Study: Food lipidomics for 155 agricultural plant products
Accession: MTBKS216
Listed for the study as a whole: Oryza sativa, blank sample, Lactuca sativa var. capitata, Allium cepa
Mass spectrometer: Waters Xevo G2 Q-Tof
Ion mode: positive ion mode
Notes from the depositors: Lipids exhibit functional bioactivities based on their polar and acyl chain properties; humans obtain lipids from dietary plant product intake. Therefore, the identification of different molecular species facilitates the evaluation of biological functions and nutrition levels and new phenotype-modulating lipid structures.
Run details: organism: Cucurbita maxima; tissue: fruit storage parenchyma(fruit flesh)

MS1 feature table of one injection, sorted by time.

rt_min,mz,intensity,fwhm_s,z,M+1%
2.04,689.4872,3.2e2,2,-,-
2.05,170.1269,5.9e2,6,-,-
2.05,611.4828,5.4e2,2,-,-
2.05,855.4781,3.6e2,4,-,-
2.05,627.4601,3.5e2,2,-,-
2.05,820.5113,3.4e2,4,-,-
2.05,824.4992,7.2e2,6,-,-
2.05,830.5271,6.3e2,3,-,-
2.05,196.9981,5.8e2,7,-,-
2.05,773.5123,4.3e2,2,-,-
2.05,772.5093,3.3e2,3,-,-
2.06,806.4839,7.3e2,3,-,-
2.06,1005.6171,6.8e2,5,-,-
2.06,190.9566,7.7e2,3,-,-
2.06,845.5362,6.2e2,3,-,-
2.06,850.5084,5.9e2,4,-,-
2.06,149.0229,5.1e2,6,-,-
2.06,175.1482,8.7e2,3,-,-
2.06,686.4459,6.0e2,3,-,-
2.06,1009.5575,5.3e2,3,-,-
2.06,811.5181,4.7e2,2,-,-
2.06,994.5730,3.9e2,5,1,47
2.06,1003.6134,3.6e2,4,-,-
2.08,826.5029,9.2e2,2,-,-
2.08,675.4391,5.6e2,5,-,-
2.08,847.5010,4.8e2,2,-,-
2.08,841.5626,4.2e2,2,-,-
2.08,860.5540,3.5e2,1,-,-
2.08,201.1623,3.4e2,2,-,-
2.08,599.3942,3.1e2,7,-,-
2.08,861.5815,3.0e2,3,-,-
2.08,611.4676,8.2e2,4,-,-
2.08,336.3231,4.8e2,4,-,-
2.08,497.3497,4.0e2,3,-,-
2.08,845.5814,3.6e2,2,-,-
2.08,638.4404,3.5e2,5,-,-
2.08,772.5218,2.9e2,3,-,-
2.08,241.1926,1.2e3,3,-,-
2.08,806.4955,1.1e3,4,1,56
2.08,523.3661,6.2e2,4,-,-
